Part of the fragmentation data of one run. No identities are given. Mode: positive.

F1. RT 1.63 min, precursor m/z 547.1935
137.0645 6
149.0600 10
163.0727 7
200.1269 6
217.1044 6
232.0750 6
233.0797 7
234.0811 5
235.1010 6
291.1081 6
291.3591 6
300.8961 5
305.0483 6
337.1074 100
337.1626 12
338.1120 30
339.1088 9
362.0508 6
365.1402 9
366.1398 6
399.1186 6
412.1583 6

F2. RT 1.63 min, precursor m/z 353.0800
97.0684 68
117.0928 45
130.1577 51
133.0975 55
144.1354 60
154.0520 44
179.0745 51
185.0775 63
195.0997 100
223.0609 57
223.1767 48
233.0694 45
249.1146 52
273.0019 52
291.0775 45
305.0587 47
323.0125 55
326.1032 45
329.0679 46
333.1998 48
334.3685 58
351.2180 66

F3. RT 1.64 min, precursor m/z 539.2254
169.0464 6
171.9744 6
185.0829 5
200.0594 6
225.0844 6
225.1111 33
226.1175 5
228.1308 5
246.7732 5
278.1001 5
286.0864 7
315.0344 5
331.2135 6
337.1060 100
338.1100 41
340.3961 5
365.1321 14
366.1360 5
369.1219 5
391.0697 6
398.0867 7
498.4933 5

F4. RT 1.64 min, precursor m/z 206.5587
95.0887 38
105.0365 55
106.0390 33
123.0764 29
125.0982 29
128.0638 38
129.1008 43
140.0785 31
144.0018 49
147.0425 25
149.0573 33
151.0786 32
155.1074 27
160.9876 24
169.0929 29
171.0996 32
178.9997 49
182.9757 46
187.0978 100
195.0479 42
197.0175 29
198.0848 31

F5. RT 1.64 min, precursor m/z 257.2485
83.0544 58
98.9850 53
105.0373 50
113.1005 56
141.0943 63
151.0444 59
158.9761 56
163.0737 73
164.0770 55
177.0981 53
180.1802 55
183.0655 58
195.0525 52
211.1668 55
238.1472 51
239.0618 70
239.1483 100
240.1418 51
240.8540 61
241.0978 52
249.1052 63
257.2503 100

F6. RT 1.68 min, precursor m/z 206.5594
105.0355 100
111.0801 20
123.0797 58
124.0886 25
126.0316 30
141.0920 30
148.0809 23
151.0786 30
152.0821 23
159.0814 23
161.0986 20
165.0690 29
166.0564 24
167.0364 21
171.1022 27
173.0502 20
176.0758 38
185.0261 24
187.0995 57
189.1127 28
197.0147 23
203.0566 27

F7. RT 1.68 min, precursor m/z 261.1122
85.0335 43
143.1062 48
155.1099 46
167.1057 44
169.0530 51
169.1058 54
179.1038 51
179.1437 52
184.0513 53
185.0478 50
189.0935 59
196.0588 51
203.1331 70
204.7940 43
209.1237 46
222.0852 49
224.0358 54
225.1142 100
226.1265 60
227.1140 58
243.1951 50
259.1281 44

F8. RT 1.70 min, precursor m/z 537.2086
142.9825 8
149.0593 7
150.0686 7
173.0945 9
179.0052 6
185.0849 8
194.0818 6
223.0957 13
225.1126 20
265.0074 6
268.0580 7
291.0197 7
297.0840 6
315.1754 6
318.0937 7
325.0843 6
337.1063 100
337.9767 6
338.1123 24
341.0535 6
381.1054 6
435.1181 8

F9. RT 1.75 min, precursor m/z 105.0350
91.0310 50
105.0347 100

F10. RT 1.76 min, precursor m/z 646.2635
79.8910 11
105.0371 9
149.0615 100
150.0634 9
221.0465 9
221.0938 12
241.1563 9
249.0580 11
259.0927 9
261.1093 12
279.0788 11
284.1695 9
297.1304 10
299.0196 9
307.1245 9
315.1232 44
316.1305 12
317.1458 9
323.1072 9
332.1498 11
397.1707 9
459.1262 9

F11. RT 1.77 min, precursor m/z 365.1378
105.0322 10
111.0465 13
115.0816 13
137.1040 10
154.0594 11
157.0918 13
163.0777 18
167.0720 33
168.0862 19
171.1151 10
183.1138 10
185.0848 35
200.1043 11
216.0828 11
220.0929 11
223.1005 12
226.1473 11
295.1513 10
299.0540 10
321.7097 10
333.1356 20
365.1380 100

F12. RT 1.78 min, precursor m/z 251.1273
88.0421 45
101.0590 30
105.0344 31
111.0444 27
117.0906 40
121.1051 42
156.0421 47
165.1277 29
165.9974 32
170.9929 36
171.1073 33
175.0432 26
181.0591 36
183.0843 37
185.0855 29
187.1059 32
189.0606 27
201.0812 38
203.0565 46
217.1448 30
233.1209 34
251.1254 100

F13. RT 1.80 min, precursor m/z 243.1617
114.0963 93
115.0624 76
125.1093 64
129.0556 94
139.1154 69
140.0525 65
151.0394 63
155.0752 80
159.0012 67
160.0582 72
162.0613 83
177.0214 67
193.0503 100
193.7802 79
197.1263 90
207.0683 66
207.1372 70
209.1535 69
219.0384 66
225.0396 64
227.1259 97
231.0434 71

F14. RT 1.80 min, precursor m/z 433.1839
118.0957 30
145.0676 17
179.0106 15
181.0607 15
194.0708 15
194.9747 15
207.0503 14
207.0989 26
208.0326 14
219.0207 15
219.1384 14
223.0960 30
225.0754 29
225.1133 47
232.1627 17
233.0801 100
234.1053 17
242.1174 14
261.0772 14
272.0599 14
304.1427 15
416.1998 14

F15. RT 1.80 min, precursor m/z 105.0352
103.0552 42
103.5279 34
105.0358 100

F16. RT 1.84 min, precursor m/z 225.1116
107.0895 36
109.0673 34
113.9646 33
119.9667 45
127.0802 42
127.1128 36
138.1042 39
139.0801 41
141.9597 67
151.1191 39
167.0704 34
167.1133 61
170.1178 41
177.0582 40
181.0538 34
182.9657 33
183.0598 42
191.1077 34
201.0980 36
207.1073 42
207.1365 39
225.1116 100

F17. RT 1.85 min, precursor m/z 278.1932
91.0563 100
96.0525 48
99.0466 50
118.0907 50
132.0993 45
141.0611 47
155.0800 50
167.0695 55
179.0875 84
181.0428 50
194.0374 59
196.0836 60
205.1010 50
219.1176 45
233.1752 44
242.1109 50
243.1237 71
244.1333 47
246.0895 44
259.0670 59
260.1599 51
273.0836 50

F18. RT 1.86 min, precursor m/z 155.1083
93.9040 42
95.0858 33
97.0683 39
99.0505 33
99.0822 43
100.9929 45
108.0834 32
108.0979 35
109.1005 58
111.0450 40
112.0521 27
112.0879 27
113.9646 33
119.0902 29
122.8580 32
128.1402 28
137.0224 32
138.0996 36
139.0757 30
140.0474 38
151.0442 37
155.1115 100

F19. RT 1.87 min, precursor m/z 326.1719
82.0788 17
99.0505 18
105.0341 11
112.0879 13
137.0969 14
139.0520 15
149.0596 24
169.0513 12
183.0384 13
183.1917 17
192.0952 13
197.0774 12
201.1206 12
227.1377 11
243.0522 14
280.1654 32
281.1736 12
285.3367 11
302.1350 14
310.0401 15
313.0929 11
326.1713 100

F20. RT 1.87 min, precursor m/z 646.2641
149.0619 100
149.1008 11
150.0647 33
170.0582 9
181.0562 10
229.0411 9
265.0168 9
291.0907 11
295.1510 9
297.1317 14
299.1494 25
303.1586 9
314.2671 10
315.1266 34
316.1304 19
333.1640 10
337.1048 26
357.2099 10
408.1038 10
435.1675 10
501.1014 10
552.6666 10

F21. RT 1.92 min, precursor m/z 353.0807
87.0452 46
99.0486 54
102.0566 55
107.0423 47
171.0839 59
185.0833 100
185.1017 53
186.0875 62
199.0231 46
219.0207 51
223.0875 46
224.1190 63
235.0447 52
263.1241 49
279.0854 47
333.1866 51
334.2411 49
336.1523 62
337.1476 61
351.1807 99
351.2166 91
353.0804 85

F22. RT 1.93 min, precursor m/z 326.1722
78.0064 16
110.0724 14
110.0912 13
114.0963 16
115.1017 15
127.1140 15
163.1006 14
169.0851 15
178.0862 16
181.0831 15
189.1289 13
235.1436 14
236.1567 14
241.0452 13
262.1479 15
280.1688 38
281.1685 25
296.0912 14
309.1360 18
316.0583 17
324.1467 14
326.1725 100

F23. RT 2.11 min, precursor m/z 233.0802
97.0331 12
98.0737 25
109.0695 14
124.9999 13
129.0217 15
139.0743 14
151.0845 14
153.0568 12
157.0843 13
161.0935 14
168.0443 30
175.1116 14
181.0564 15
186.0852 15
194.0182 14
198.1224 13
199.1359 23
211.0597 57
214.1352 14
215.1370 13
217.1105 25
233.0801 100

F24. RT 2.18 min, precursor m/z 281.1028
105.0422 29
106.0388 31
127.0390 66
127.0735 38
137.0969 35
144.0612 29
159.0035 30
167.1089 47
178.0436 32
180.0546 30
181.0482 31
185.0807 33
187.0767 32
219.0764 32
219.1029 31
259.0686 100
263.0952 44
263.8370 31
268.0739 35
277.0795 29
279.2365 31
281.0998 58

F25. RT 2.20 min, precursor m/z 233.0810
105.0366 14
110.0975 12
111.0800 12
127.0736 12
133.0860 14
139.0793 21
143.0871 13
151.1005 14
157.0865 15
160.9674 13
172.1338 13
199.0539 18
199.1072 13
199.1353 12
202.1001 13
213.0863 18
214.1446 12
215.0904 12
217.1106 25
220.7687 12
222.0867 21
233.0790 100

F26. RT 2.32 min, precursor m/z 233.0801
109.0675 7
112.9970 9
123.0814 9
130.1056 9
137.0901 8
143.0064 8
145.0917 8
155.1063 8
167.1084 7
173.1118 8
174.1096 7
186.1501 8
187.1033 10
197.1133 10
202.0834 7
213.0807 14
215.1294 17
220.0901 8
222.0872 18
228.0738 8
231.0889 14
233.0811 100

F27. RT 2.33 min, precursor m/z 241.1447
85.0280 18
85.1050 16
127.1029 17
148.0785 17
153.0938 24
160.0282 18
164.0974 17
165.0886 25
179.0426 17
181.0850 20
183.1018 16
203.0850 18
205.0900 20
205.1270 33
207.0645 17
207.1377 42
220.0990 16
221.0502 19
223.0610 16
223.1337 20
225.1473 23
241.1419 100

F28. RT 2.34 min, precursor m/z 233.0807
98.9795 10
101.0891 10
121.0997 8
140.1092 9
158.0127 9
158.9951 10
167.1110 12
170.1597 9
171.0737 11
171.1153 9
179.1039 9
188.0808 10
191.0779 11
201.0054 9
213.0865 12
214.0918 11
214.1412 11
215.1289 12
222.0840 9
225.1293 9
227.1112 14
233.0809 100

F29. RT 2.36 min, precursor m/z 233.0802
81.0770 10
83.0851 10
84.0556 12
106.0778 10
115.0283 12
119.0866 10
133.1021 20
151.1166 16
161.0633 10
171.1021 10
171.1203 10
179.1117 20
194.0514 18
197.1234 15
213.0812 11
215.1294 15
216.1266 11
216.1646 10
217.1302 10
222.0867 19
231.0947 12
233.0798 100

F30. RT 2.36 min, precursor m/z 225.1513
93.0699 41
95.0861 66
101.0130 43
113.1005 50
121.1039 43
123.0844 83
123.1197 66
132.0629 44
139.1225 47
141.9954 56
143.1075 73
147.0826 66
149.1002 44
161.0683 41
165.1226 42
167.0733 46
167.1075 43
171.1463 41
179.1527 42
181.0524 94
206.0703 42
207.1428 100

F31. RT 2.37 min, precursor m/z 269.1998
84.0774 10
105.0831 11
112.0396 11
112.0889 56
113.0931 11
115.0432 11
137.0623 12
149.0977 10
168.0656 11
174.1003 10
190.0623 10
203.1529 10
207.1030 17
207.1390 14
209.1163 14
219.0354 11
231.1431 14
233.1163 11
251.1223 13
253.1479 17
261.1094 11
269.1971 100

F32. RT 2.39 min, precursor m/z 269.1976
84.8722 24
109.0644 18
109.1047 20
112.0884 49
133.0698 23
137.0616 21
137.0945 18
142.1232 20
147.0837 21
153.0911 33
159.0511 24
167.1158 19
173.0604 23
177.1081 18
179.1062 21
193.0925 35
197.1763 21
217.1270 19
223.1720 19
249.0798 19
251.1214 19
269.1993 100

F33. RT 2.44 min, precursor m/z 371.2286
105.0362 15
112.0921 19
133.0878 97
137.1016 15
139.0779 17
147.1171 18
149.0621 16
165.0612 15
199.1016 16
205.0300 18
205.0556 16
229.1375 17
242.0430 15
265.2662 17
278.0912 22
291.1587 17
313.8215 16
327.2048 17
355.2112 23
369.0934 15
369.1922 28
371.2245 100

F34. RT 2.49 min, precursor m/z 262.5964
85.0657 27
98.9770 25
99.0428 26
131.0734 25
135.0852 24
158.9981 37
163.1160 35
181.1253 35
181.1636 23
191.1067 42
193.0894 35
203.0764 34
203.1117 39
209.1223 62
209.1548 46
210.1586 26
227.1288 91
244.1524 40
245.1199 32
245.1406 54
251.0895 100
252.0760 25

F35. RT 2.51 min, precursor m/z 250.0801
85.0281 19
111.0809 19
139.0054 20
140.0833 21
140.1162 16
143.1158 16
157.0659 17
157.0869 31
173.0999 17
174.1031 16
178.0970 16
192.1263 17
193.0651 36
209.1008 17
212.1474 17
213.1115 35
220.0489 17
226.9884 18
228.0679 21
231.1229 51
234.1481 18
250.0767 100

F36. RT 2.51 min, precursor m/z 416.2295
89.0623 10
123.1189 15
125.0605 9
133.0852 19
145.0750 10
176.0929 14
177.1126 15
179.0347 9
199.1047 9
201.1266 9
202.1093 24
216.1248 100
217.1270 9
221.1407 19
235.0921 12
247.0702 14
247.1545 9
266.1156 10
266.1577 9
367.1145 9
397.2377 19
416.2293 73

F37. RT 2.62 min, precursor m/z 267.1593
107.0917 5
110.0766 5
137.0597 8
144.0578 6
157.0644 7
170.0725 5
175.0759 7
179.1102 8
187.0756 20
189.0932 9
191.1476 5
197.0844 5
204.0788 13
205.0840 7
213.1177 10
221.1539 6
231.1339 11
249.1143 100
249.1495 20
250.1154 15
251.1255 10
267.1581 81

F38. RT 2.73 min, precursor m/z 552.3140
86.0959 12
140.0501 11
155.0719 12
156.0820 17
181.0512 100
182.0552 14
199.0630 9
219.1042 14
237.1161 12
239.0923 8
271.0704 9
307.1562 14
309.1759 12
311.1522 10
311.1834 11
325.0937 16
337.1050 18
338.1089 9
343.1033 22
365.1297 10
435.6695 10
552.3141 54

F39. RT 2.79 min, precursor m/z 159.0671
93.0199 10
93.0736 7
95.0895 13
97.0683 7
98.9833 7
99.0527 7
99.0901 5
100.0482 9
113.0990 37
114.0792 6
117.0585 11
120.9332 9
123.0797 11
128.9516 10
138.0342 8
139.0754 9
140.1442 6
141.0932 20
142.0992 6
143.1156 10
147.0519 11
159.0671 100

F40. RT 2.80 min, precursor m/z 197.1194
109.0661 39
123.0492 39
126.0430 39
135.1186 55
136.1233 39
137.0638 88
137.1341 44
140.0495 59
144.0589 36
149.0377 53
151.0802 64
152.0794 64
153.1246 38
155.0666 35
161.0934 83
165.0581 100
168.0835 41
178.9998 57
179.1079 90
180.1106 56
181.0589 39
197.1166 90

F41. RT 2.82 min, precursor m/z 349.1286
127.0421 31
132.1062 69
151.0405 50
167.0723 28
175.0782 40
177.0533 30
179.0682 47
181.0524 47
191.0033 29
191.1055 38
197.0563 42
207.0686 100
208.0648 32
209.1151 28
228.0787 29
239.0676 31
264.1535 28
279.0605 38
303.1294 31
331.1206 48
332.1870 45
347.2037 44

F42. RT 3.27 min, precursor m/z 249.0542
97.0270 31
99.0821 34
121.0643 27
123.0879 35
133.1018 30
151.0769 24
161.1210 26
170.0736 30
175.1072 28
177.0898 24
185.0149 36
185.1339 26
189.0575 24
191.1076 32
205.0240 29
207.0974 31
207.1529 28
230.0671 34
231.1003 32
233.1538 26
239.0920 33
249.0510 100

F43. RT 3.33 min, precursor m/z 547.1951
137.0666 3
143.1108 3
181.0517 4
193.0805 3
233.0818 17
233.1156 3
305.1325 4
335.1516 5
335.1856 8
336.1747 4
337.0641 4
337.1060 100
337.1566 4
338.1078 19
338.2044 3
339.1071 5
339.1422 3
365.1385 4
382.2857 3
383.2596 4
406.1584 3
512.2971 4

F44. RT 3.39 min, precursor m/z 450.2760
89.0598 57
112.0795 41
133.0950 39
151.0392 41
155.1000 42
164.1033 43
177.1145 100
181.0859 40
199.1249 41
217.1418 45
233.0815 39
265.1626 42
295.1545 45
350.1686 48
395.2422 43
397.1943 44
403.1035 40
414.2997 55
419.2671 54
431.2275 42
433.2601 51
450.2726 51

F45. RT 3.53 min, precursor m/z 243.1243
97.1035 37
99.0081 34
107.0506 34
109.1005 34
110.0598 35
119.0561 33
127.0799 53
143.1089 31
145.1082 33
154.1184 31
155.1084 83
163.0750 33
167.1106 33
173.0656 38
179.1111 35
180.1799 34
198.1573 48
202.9713 36
207.1038 100
207.1429 47
221.1054 45
225.1149 98

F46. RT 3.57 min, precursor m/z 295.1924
85.0664 35
95.0532 35
109.0667 45
109.1171 35
119.0887 33
125.0991 50
127.0914 37
129.1029 33
133.1022 33
150.0880 35
168.1144 37
171.0968 33
195.1031 45
201.0999 34
201.1250 36
210.7507 34
211.0972 40
259.1559 43
260.1711 56
262.1091 36
277.1773 57
295.1956 100

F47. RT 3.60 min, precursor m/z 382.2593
107.0854 40
120.0822 41
122.0353 39
123.0430 97
133.0973 41
137.0986 100
143.1084 41
153.1206 45
175.1167 44
199.0892 42
238.1433 42
283.1615 69
290.2147 71
305.1348 41
351.1082 68
363.2250 61
364.2345 59
365.1966 55
366.2011 42
380.1834 40
380.2206 73
382.2614 95

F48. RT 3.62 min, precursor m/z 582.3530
89.0606 47
131.0913 39
133.0861 88
152.0450 36
155.1005 49
165.0917 38
166.0925 36
177.1139 54
178.1151 36
179.0813 40
181.0525 53
184.0759 100
199.1312 38
205.0864 41
233.0829 44
265.1668 45
267.1582 67
305.1867 45
337.1105 51
381.2902 36
565.2982 34
571.8268 36

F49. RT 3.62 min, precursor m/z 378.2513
95.0489 87
99.0476 81
145.1010 58
155.1047 99
159.1272 55
169.0972 49
171.0993 60
203.1158 57
207.0586 52
209.1190 62
250.1476 52
305.1971 52
311.1856 53
328.0981 52
343.2104 87
344.2186 100
346.1640 55
353.1971 90
358.1383 55
365.1167 57
376.2086 56
376.6937 52

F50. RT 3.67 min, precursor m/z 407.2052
101.0628 10
119.0908 13
125.1005 13
136.0630 10
146.0964 10
168.1143 16
183.1041 14
202.0914 11
209.1147 11
219.1486 14
227.1152 10
227.1355 12
233.0732 14
234.1171 13
251.1282 37
252.1281 10
261.1978 12
268.2563 10
291.1855 14
307.1520 11
373.1858 13
407.2066 100

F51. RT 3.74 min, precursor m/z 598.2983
101.0608 7
104.1091 7
131.0845 13
161.0975 7
167.0728 10
184.0347 9
184.0756 100
209.0859 14
209.1188 10
210.0903 8
216.1263 8
229.0892 8
247.1488 7
279.1847 11
293.2227 8
382.2389 8
387.1413 11
417.1827 8
580.3072 10
595.3455 25
596.3361 11
598.2979 72

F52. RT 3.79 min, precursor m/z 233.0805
80.9749 5
95.0885 6
110.0410 7
111.0798 5
141.0893 5
143.1035 5
146.0747 5
150.9293 6
152.0891 6
179.0768 7
180.0091 6
192.0844 4
192.1395 5
193.1049 5
199.1434 4
209.0571 5
215.1158 6
215.1340 7
217.0390 5
224.0235 5
230.0982 7
233.0808 100

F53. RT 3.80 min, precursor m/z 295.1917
79.9993 29
85.0682 28
109.1051 33
124.0463 29
133.1030 30
143.0703 32
147.1221 29
155.1324 35
165.0917 32
173.1274 27
181.1264 28
192.1147 48
196.0807 28
209.1180 86
211.1735 50
217.1181 28
272.0660 29
277.1806 82
279.1946 43
293.1755 53
293.2088 28
295.1930 100

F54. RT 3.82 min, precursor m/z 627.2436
95.0516 9
121.0673 10
145.0290 8
149.0612 7
166.0816 11
167.0758 15
168.0730 9
177.0558 19
178.0636 8
181.0520 25
181.0887 16
191.0727 43
209.0837 100
210.0840 17
219.1028 10
227.1105 8
235.0986 8
269.0674 7
271.1729 7
417.1548 27
418.1610 8
625.3240 7

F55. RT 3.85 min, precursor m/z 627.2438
99.0821 23
113.1003 23
125.0622 24
155.9698 24
167.0741 32
177.0578 45
181.0498 35
191.0733 48
201.1655 26
209.0826 100
209.1231 34
217.1209 31
243.1015 23
263.1590 33
340.1577 23
385.3347 24
397.2413 33
417.1598 31
425.0705 24
455.0284 27
610.3160 26
625.3204 28

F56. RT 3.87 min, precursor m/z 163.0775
103.0550 10
105.0355 34
107.0709 17
116.9807 9
121.9716 14
126.0536 18
131.0503 21
145.1536 18
160.8259 16
163.0793 100

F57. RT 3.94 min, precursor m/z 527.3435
112.0886 28
121.1095 22
123.0812 32
153.0935 28
159.1238 26
163.0775 32
173.0509 25
177.1137 23
183.1028 27
195.1660 22
203.1554 24
213.1293 29
233.1509 23
283.1547 28
285.1259 22
327.1775 22
338.1053 30
371.2406 22
475.2563 29
525.2598 48
525.3104 57
527.3434 100

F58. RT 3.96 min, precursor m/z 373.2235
93.0736 20
95.0886 38
100.0502 23
105.0382 20
119.0887 43
131.0846 32
133.1021 21
149.0617 23
151.0809 22
181.0643 20
211.1463 20
223.1336 26
227.1348 23
245.0678 21
287.0687 22
321.2111 33
325.1523 21
335.2321 22
337.1999 25
355.2114 39
371.2095 21
373.2184 100

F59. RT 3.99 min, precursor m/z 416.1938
105.0389 17
145.0509 19
149.0608 100
162.1044 21
165.0936 17
167.0721 25
167.1082 17
181.0492 19
189.0757 21
191.0719 18
191.1093 22
193.0892 19
195.1107 23
205.0850 22
209.1163 22
211.1003 16
249.1531 17
293.0984 18
308.2334 25
379.2462 27
399.1985 23
414.2849 17

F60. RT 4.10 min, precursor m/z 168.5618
84.9765 59
97.0995 58
105.0347 100
107.8726 57
127.0062 73
139.1293 62
141.0563 55
151.1131 75
151.1541 54
154.0296 58
155.0353 56
157.0343 59
157.0556 65
166.0151 80
166.0586 42
166.7998 16
167.0438 26

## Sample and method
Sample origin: Homo sapiens
MS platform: maXis
Preparation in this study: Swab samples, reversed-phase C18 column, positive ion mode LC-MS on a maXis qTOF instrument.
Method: C18 column, positive mode, maXis
Material: swab, eye
Project: Surferbiome Morocco
Accession: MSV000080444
